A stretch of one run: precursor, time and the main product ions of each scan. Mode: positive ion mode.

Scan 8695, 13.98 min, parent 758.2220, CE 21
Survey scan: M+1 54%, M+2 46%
149.045 (86), 184.073 (69), 221.084 (81), 225.043 (65), 239.095 (43), 281.051 (121), 299.062 (280), 341.018 (66), 355.070 (105), 359.028 (133), 415.036 (119), 429.088 (120), 503.105 (119), 758.221 (999)

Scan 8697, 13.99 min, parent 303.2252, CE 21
88.112 (95), 102.128 (999), 173.964 (83), 300.106 (91)

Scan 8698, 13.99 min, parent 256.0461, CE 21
125.107 (100), 194.009 (612), 256.046 (999)

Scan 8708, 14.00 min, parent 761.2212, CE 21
89.896 (90), 152.129 (91), 158.965 (175), 184.073 (837), 301.059 (109), 303.166 (83), 344.760 (101), 362.020 (108), 420.899 (96), 502.202 (102), 555.105 (94), 678.516 (96), 704.056 (94), 761.221 (999)

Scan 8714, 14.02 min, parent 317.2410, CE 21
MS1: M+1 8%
50.897 (137), 102.128 (999), 126.140 (112), 205.233 (134), 266.936 (116), 297.274 (120)

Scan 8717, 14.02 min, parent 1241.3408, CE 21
221.085 (228), 223.064 (101), 225.043 (117), 239.094 (116), 281.052 (133), 285.009 (78), 299.062 (253), 355.070 (423), 356.070 (152), 359.028 (114), 429.088 (139), 430.088 (127), 1232.822 (84), 1241.340 (999)

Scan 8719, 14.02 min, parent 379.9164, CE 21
64.039 (362), 81.031 (350), 88.100 (468), 97.120 (336), 107.967 (999), 191.021 (399)

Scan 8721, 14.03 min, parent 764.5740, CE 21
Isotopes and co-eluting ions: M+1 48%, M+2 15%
102.128 (999), 764.574 (352)

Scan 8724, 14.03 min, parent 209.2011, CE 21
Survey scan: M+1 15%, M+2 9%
149.023 (42), 209.201 (999)

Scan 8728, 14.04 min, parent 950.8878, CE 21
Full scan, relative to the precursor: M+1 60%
131.043 (116), 161.132 (109), 249.823 (97), 258.135 (104), 263.189 (110), 283.240 (101), 284.852 (97), 367.337 (234), 623.575 (188), 649.592 (695), 651.608 (999), 898.486 (120), 950.892 (451)

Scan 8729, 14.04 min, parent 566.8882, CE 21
158.964 (843), 281.296 (365), 282.279 (764), 282.297 (362), 283.283 (701), 299.306 (590), 300.308 (761), 310.310 (596), 310.330 (529), 311.314 (999), 327.336 (623), 328.340 (703), 409.183 (385), 430.914 (808)

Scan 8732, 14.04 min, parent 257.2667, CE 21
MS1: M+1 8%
55.057 (9), 85.046 (9), 195.013 (28), 196.005 (11), 257.267 (999)

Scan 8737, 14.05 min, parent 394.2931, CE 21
57.899 (449), 93.952 (393), 94.870 (450), 149.023 (999), 150.027 (680), 155.189 (512), 176.131 (499), 178.924 (457), 209.117 (811), 220.786 (423), 260.992 (460)

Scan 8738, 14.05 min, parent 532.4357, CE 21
123.941 (212), 142.123 (999), 185.151 (191), 319.205 (222)

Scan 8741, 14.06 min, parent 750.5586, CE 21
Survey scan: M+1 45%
88.112 (999), 750.558 (554)

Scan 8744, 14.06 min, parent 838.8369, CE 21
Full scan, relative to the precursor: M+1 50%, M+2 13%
102.128 (999), 158.964 (303), 245.948 (100), 272.977 (98), 300.913 (101), 359.668 (99), 430.914 (192), 713.085 (111), 757.417 (98)

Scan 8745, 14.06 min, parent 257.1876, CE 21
194.009 (11), 195.013 (25), 196.005 (14), 257.188 (999)

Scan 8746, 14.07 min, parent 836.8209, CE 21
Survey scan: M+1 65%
156.099 (460), 172.044 (484), 220.095 (458), 310.232 (471), 339.700 (420), 836.824 (999)

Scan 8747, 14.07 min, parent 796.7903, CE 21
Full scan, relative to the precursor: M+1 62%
167.896 (191), 203.085 (999), 225.968 (196), 302.917 (209), 342.921 (194), 690.626 (190)

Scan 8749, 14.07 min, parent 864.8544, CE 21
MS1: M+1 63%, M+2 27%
102.128 (999), 864.860 (36)

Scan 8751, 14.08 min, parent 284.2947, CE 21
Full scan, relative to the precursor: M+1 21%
284.056 (15), 284.295 (999)

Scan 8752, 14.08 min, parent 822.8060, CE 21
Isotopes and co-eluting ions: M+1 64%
99.033 (133), 334.656 (158), 419.217 (152), 822.808 (999)

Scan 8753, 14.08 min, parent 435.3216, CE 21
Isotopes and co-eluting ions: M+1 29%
51.067 (170), 54.078 (173), 59.919 (168), 121.050 (162), 203.085 (999), 435.327 (516)

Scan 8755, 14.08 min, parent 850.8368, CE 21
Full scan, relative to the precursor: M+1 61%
90.112 (553), 116.116 (655), 121.851 (532), 232.026 (513), 341.910 (554), 765.714 (576), 850.839 (999)

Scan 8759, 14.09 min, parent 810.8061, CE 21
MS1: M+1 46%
232.265 (912), 572.248 (999), 600.133 (872), 766.569 (839)

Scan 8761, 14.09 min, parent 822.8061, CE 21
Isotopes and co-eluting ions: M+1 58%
88.112 (999), 98.062 (229), 176.979 (207), 196.906 (224), 209.895 (220), 366.150 (261), 366.676 (243), 377.932 (256), 472.000 (270), 551.501 (465)

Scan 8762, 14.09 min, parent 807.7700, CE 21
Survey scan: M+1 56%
153.876 (999), 379.706 (808), 547.990 (852), 641.248 (792)

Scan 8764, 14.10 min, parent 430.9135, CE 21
53.962 (33), 60.081 (90), 64.977 (157), 98.984 (34), 119.053 (29), 139.165 (29), 158.964 (999), 238.754 (28), 242.290 (33), 244.210 (31), 277.165 (33), 296.331 (35), 418.240 (32), 430.915 (193)

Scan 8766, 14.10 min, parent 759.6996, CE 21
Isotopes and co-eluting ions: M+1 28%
149.045 (76), 184.074 (79), 281.052 (90), 299.063 (125), 300.063 (90), 355.071 (62), 356.071 (53), 359.028 (75), 360.028 (65), 415.037 (70), 416.039 (43), 430.087 (48), 504.110 (82), 759.699 (999)

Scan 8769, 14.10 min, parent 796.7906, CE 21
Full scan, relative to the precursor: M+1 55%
84.113 (855), 97.039 (723), 115.080 (963), 265.984 (879), 269.002 (872), 682.524 (999)

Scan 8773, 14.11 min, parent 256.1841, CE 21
88.076 (6), 125.107 (7), 174.106 (5), 194.009 (45), 256.184 (999)

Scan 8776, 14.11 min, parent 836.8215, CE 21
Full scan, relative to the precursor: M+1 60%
102.128 (999), 116.032 (180), 148.056 (179), 158.964 (686), 265.280 (217), 369.350 (235), 570.901 (180), 753.090 (202), 831.609 (203)

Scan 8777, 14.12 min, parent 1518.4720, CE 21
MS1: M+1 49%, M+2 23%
169.736 (188), 243.212 (208), 247.288 (202), 369.350 (999), 370.355 (571), 401.778 (174)

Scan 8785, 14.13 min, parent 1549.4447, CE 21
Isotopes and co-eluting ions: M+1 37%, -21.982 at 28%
179.885 (70), 202.089 (117), 285.632 (66), 294.611 (55), 322.022 (56), 417.370 (109), 503.082 (63), 518.338 (67), 624.878 (78), 785.715 (999), 786.717 (927), 1549.452 (116)

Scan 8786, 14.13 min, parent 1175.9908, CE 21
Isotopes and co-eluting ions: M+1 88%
143.853 (31), 305.092 (40), 338.153 (38), 345.128 (36), 391.414 (32), 413.266 (999), 605.081 (37), 607.248 (36), 785.714 (44), 1175.986 (49)

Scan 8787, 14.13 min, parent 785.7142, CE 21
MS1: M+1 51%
95.980 (283), 102.040 (285), 125.107 (733), 140.150 (284), 184.073 (999), 417.371 (358), 418.373 (783), 473.752 (285)

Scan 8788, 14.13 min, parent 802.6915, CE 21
139.123 (36), 413.266 (999), 492.780 (42), 629.387 (35), 802.691 (467)

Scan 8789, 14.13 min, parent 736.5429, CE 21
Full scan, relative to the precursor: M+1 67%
136.880 (27), 273.057 (29), 349.116 (31), 377.375 (34), 420.967 (27), 426.094 (27), 495.268 (34), 551.328 (118), 607.391 (126), 613.857 (31), 663.453 (172), 698.418 (30), 730.260 (29), 736.542 (999)

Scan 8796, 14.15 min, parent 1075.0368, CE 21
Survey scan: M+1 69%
155.834 (36), 259.852 (49), 284.154 (37), 369.845 (41), 471.959 (46), 511.573 (41), 573.108 (45), 685.437 (140), 991.019 (57), 1075.035 (999)

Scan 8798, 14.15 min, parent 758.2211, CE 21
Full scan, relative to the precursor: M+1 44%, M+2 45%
144.148 (37), 149.045 (61), 184.074 (39), 221.084 (74), 225.043 (48), 281.051 (149), 299.061 (234), 341.018 (50), 355.069 (105), 359.029 (159), 415.036 (156), 429.087 (131), 503.107 (112), 758.221 (999)

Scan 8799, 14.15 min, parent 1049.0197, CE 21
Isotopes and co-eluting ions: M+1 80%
417.210 (90), 564.511 (88), 657.634 (96), 1049.014 (999)

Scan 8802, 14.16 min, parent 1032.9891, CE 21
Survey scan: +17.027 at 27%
149.882 (29), 161.059 (28), 331.742 (25), 358.155 (31), 369.235 (27), 401.343 (23), 501.952 (25), 855.640 (29), 862.959 (26), 1032.987 (999)

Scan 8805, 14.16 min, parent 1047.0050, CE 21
279.026 (45), 291.703 (46), 292.780 (48), 396.734 (43), 893.313 (50), 1047.007 (999)

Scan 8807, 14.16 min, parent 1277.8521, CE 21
221.085 (267), 225.043 (111), 239.095 (123), 281.051 (149), 285.009 (112), 299.062 (221), 322.108 (91), 341.019 (113), 355.069 (442), 356.069 (172), 359.029 (206), 360.028 (111), 429.088 (300), 1277.852 (999)

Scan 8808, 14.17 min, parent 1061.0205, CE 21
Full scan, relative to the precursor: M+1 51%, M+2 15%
202.066 (81), 216.078 (52), 448.308 (59), 621.824 (52), 623.960 (56), 624.873 (69), 696.406 (62), 908.099 (57), 1061.017 (999)

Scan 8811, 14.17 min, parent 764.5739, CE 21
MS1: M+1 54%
102.128 (999), 764.574 (379)

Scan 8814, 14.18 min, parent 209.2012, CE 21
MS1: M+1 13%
149.023 (40), 167.034 (7), 209.201 (999)

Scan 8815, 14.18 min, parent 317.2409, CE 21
71.967 (74), 102.128 (999), 212.994 (91), 299.162 (83)

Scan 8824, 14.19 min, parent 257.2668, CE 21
98.004 (7), 110.102 (8), 130.982 (8), 182.850 (10), 195.012 (24), 196.006 (13), 216.179 (8), 257.267 (999)

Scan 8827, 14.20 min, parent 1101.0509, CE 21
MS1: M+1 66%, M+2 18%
359.894 (44), 441.902 (44), 622.525 (43), 657.259 (38), 1101.050 (999)

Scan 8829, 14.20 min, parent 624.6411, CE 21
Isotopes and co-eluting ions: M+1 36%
80.948 (67), 88.112 (999), 221.085 (103), 239.096 (85), 244.956 (62), 266.911 (65), 282.239 (60), 295.103 (103), 327.337 (68), 425.134 (58), 512.104 (60), 537.536 (122), 565.566 (233), 624.632 (455)

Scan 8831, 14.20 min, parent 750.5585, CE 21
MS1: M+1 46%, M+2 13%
88.112 (999), 750.558 (616)

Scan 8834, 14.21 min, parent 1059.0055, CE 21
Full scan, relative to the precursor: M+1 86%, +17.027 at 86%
271.306 (32), 289.078 (29), 379.379 (37), 638.025 (33), 1059.003 (999)

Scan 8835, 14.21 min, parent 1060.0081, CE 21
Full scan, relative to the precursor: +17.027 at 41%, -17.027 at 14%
158.169 (45), 284.961 (36), 618.450 (40), 624.873 (44), 672.567 (47), 739.422 (42), 864.642 (42), 1060.009 (999)

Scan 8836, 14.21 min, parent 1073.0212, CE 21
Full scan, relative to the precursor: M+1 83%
135.863 (66), 210.153 (58), 234.003 (76), 234.863 (77), 471.934 (69), 510.311 (70), 526.748 (65), 800.380 (67), 889.492 (73), 1073.020 (999)

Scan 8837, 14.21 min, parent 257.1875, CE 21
72.913 (9), 94.914 (12), 98.895 (9), 124.066 (9), 195.012 (29), 196.005 (16), 257.188 (999)

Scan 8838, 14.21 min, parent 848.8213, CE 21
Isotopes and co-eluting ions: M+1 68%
98.985 (407), 186.185 (999), 299.057 (413)

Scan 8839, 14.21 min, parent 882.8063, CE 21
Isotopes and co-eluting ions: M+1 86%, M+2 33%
135.117 (67), 147.117 (50), 189.853 (48), 348.184 (52), 369.352 (999), 475.856 (56), 514.886 (61), 597.925 (51), 840.184 (57), 882.805 (163)

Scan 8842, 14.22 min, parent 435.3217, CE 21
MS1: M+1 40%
244.206 (330), 349.226 (281), 354.334 (361), 379.183 (310), 435.326 (999)

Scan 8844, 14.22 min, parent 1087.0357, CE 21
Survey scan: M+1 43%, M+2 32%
140.107 (72), 196.053 (78), 732.561 (80), 1087.033 (999)

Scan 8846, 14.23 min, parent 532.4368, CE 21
64.029 (243), 65.078 (251), 70.942 (256), 107.961 (230), 113.035 (272), 142.123 (999), 149.024 (238), 282.195 (264), 437.151 (293), 447.225 (236), 476.403 (230), 518.449 (375)

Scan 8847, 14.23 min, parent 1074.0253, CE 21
118.878 (89), 126.056 (85), 159.118 (74), 226.787 (79), 254.918 (87), 344.761 (87), 365.678 (91), 640.304 (87), 833.160 (105), 904.282 (95), 1074.023 (999)

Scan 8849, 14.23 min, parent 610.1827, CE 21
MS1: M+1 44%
95.998 (108), 102.068 (130), 222.861 (102), 249.797 (115), 281.052 (128), 299.061 (145), 355.070 (751), 406.253 (119), 610.182 (999)

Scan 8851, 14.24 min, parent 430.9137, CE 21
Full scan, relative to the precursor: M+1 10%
52.915 (25), 60.081 (55), 64.978 (119), 84.106 (32), 86.018 (32), 158.964 (999), 176.975 (29), 208.953 (31), 387.813 (30), 430.915 (139)

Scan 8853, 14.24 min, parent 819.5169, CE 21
102.128 (550), 156.175 (999), 161.115 (579), 204.854 (506), 412.198 (607), 756.541 (543)

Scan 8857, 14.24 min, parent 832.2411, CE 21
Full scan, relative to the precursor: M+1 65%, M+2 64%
107.143 (68), 150.925 (78), 221.084 (125), 225.042 (81), 239.095 (67), 252.216 (68), 281.051 (117), 299.062 (100), 355.070 (489), 369.351 (85), 400.981 (89), 415.036 (80), 832.236 (999)

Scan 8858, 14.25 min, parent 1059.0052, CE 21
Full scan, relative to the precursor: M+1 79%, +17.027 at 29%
121.163 (837), 188.947 (936), 298.209 (912), 437.852 (857), 487.484 (876), 674.445 (972), 674.521 (999)

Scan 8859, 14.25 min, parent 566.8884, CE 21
158.964 (848), 282.279 (724), 282.297 (470), 283.283 (884), 299.305 (384), 300.309 (982), 309.326 (417), 310.310 (944), 310.331 (470), 311.314 (999), 327.338 (444), 430.914 (640)

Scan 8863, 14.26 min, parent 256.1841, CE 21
88.076 (7), 125.107 (7), 194.009 (48), 256.184 (999)

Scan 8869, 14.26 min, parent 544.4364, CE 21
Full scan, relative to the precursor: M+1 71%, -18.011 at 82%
64.977 (406), 78.971 (329), 101.959 (336), 128.049 (335), 134.866 (290), 148.093 (285), 158.964 (669), 167.993 (461), 227.084 (999), 236.812 (299), 291.734 (304), 426.225 (346), 501.531 (330)

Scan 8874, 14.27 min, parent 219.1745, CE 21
53.931 (24), 68.049 (21), 104.117 (20), 196.871 (23), 219.174 (999)

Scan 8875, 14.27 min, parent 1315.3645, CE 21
221.084 (250), 225.043 (131), 239.095 (125), 281.052 (182), 295.103 (92), 299.061 (255), 300.062 (68), 355.070 (427), 356.070 (151), 359.029 (151), 429.089 (212), 431.085 (56), 1307.337 (63), 1315.361 (999)

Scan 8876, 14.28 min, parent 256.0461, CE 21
125.107 (69), 194.009 (597), 256.046 (999)

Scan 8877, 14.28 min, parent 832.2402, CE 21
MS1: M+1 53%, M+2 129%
170.154 (108), 239.096 (136), 257.203 (112), 281.051 (125), 300.063 (113), 333.117 (95), 355.070 (435), 356.071 (267), 369.352 (999), 370.354 (189), 696.843 (114)

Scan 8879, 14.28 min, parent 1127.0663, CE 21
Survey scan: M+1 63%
240.908 (146), 267.269 (144), 1127.066 (999)

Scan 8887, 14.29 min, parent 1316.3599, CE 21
221.085 (263), 239.095 (138), 281.051 (145), 299.061 (141), 355.070 (233), 356.071 (154), 360.032 (148), 361.023 (120), 429.087 (143), 430.088 (99), 547.919 (114), 582.945 (107), 1017.121 (115), 1316.362 (999)

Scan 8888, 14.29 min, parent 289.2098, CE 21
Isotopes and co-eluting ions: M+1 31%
79.113 (154), 88.112 (999), 120.059 (158), 158.202 (152), 158.946 (134), 174.032 (164), 184.975 (153), 218.851 (145), 285.152 (155)

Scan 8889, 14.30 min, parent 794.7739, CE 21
108.035 (108), 213.087 (125), 223.818 (119), 301.014 (120), 319.810 (114), 369.351 (999), 582.940 (130)

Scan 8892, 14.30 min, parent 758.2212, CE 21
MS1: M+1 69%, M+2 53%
149.045 (69), 167.055 (50), 184.074 (53), 221.084 (48), 239.096 (50), 281.052 (159), 299.062 (297), 341.019 (55), 355.069 (150), 359.029 (155), 415.037 (148), 429.088 (153), 503.107 (104), 758.221 (999)

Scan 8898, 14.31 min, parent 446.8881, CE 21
71.086 (380), 144.975 (361), 149.024 (725), 174.938 (999), 242.263 (398), 396.758 (369)

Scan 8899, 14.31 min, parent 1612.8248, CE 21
157.895 (859), 277.955 (799), 278.972 (775), 313.654 (759), 347.872 (824), 437.562 (731), 643.391 (892), 924.939 (999), 1084.097 (839), 1598.833 (919)

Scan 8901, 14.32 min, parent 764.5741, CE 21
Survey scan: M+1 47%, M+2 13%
102.128 (999), 764.574 (356)

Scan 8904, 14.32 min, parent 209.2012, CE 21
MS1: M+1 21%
149.023 (39), 167.034 (7), 209.201 (999)

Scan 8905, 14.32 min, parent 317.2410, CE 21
102.128 (999), 115.123 (90), 132.109 (102), 203.085 (603)

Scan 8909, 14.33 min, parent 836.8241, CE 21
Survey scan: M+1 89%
97.073 (759), 140.051 (804), 482.115 (792), 490.939 (999), 674.474 (893)

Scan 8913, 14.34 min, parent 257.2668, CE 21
58.972 (8), 66.014 (8), 89.078 (8), 100.065 (9), 109.054 (8), 195.013 (25), 257.267 (999)

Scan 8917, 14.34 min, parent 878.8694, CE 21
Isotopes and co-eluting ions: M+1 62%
102.128 (999), 139.101 (311), 198.185 (297), 216.195 (295), 309.177 (250), 346.852 (297), 580.480 (283)

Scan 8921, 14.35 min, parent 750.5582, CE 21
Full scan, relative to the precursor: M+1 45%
88.112 (999), 750.558 (593)

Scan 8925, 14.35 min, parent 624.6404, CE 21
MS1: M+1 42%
79.011 (64), 88.112 (999), 158.964 (84), 221.084 (157), 239.095 (141), 281.295 (77), 513.255 (97), 532.233 (70), 565.565 (255), 624.634 (542)

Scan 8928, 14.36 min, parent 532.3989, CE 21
60.946 (404), 64.975 (275), 77.927 (343), 105.899 (306), 126.129 (304), 142.123 (999), 269.041 (273), 272.085 (298), 311.997 (284), 390.950 (331)

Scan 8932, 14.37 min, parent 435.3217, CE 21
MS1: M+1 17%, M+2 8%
147.029 (223), 165.843 (285), 174.119 (260), 202.066 (441), 428.102 (239), 435.326 (999)

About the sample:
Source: Homo sapiens; human cytomegalovirus
Acquired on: Thermo Orbitrap Exploris 240
Material: cultured primary fibroblast cells
Dose: 100 ug/mL
Time: 72 hours post infection
Method: positive mode, reversed phase C18
Treatment: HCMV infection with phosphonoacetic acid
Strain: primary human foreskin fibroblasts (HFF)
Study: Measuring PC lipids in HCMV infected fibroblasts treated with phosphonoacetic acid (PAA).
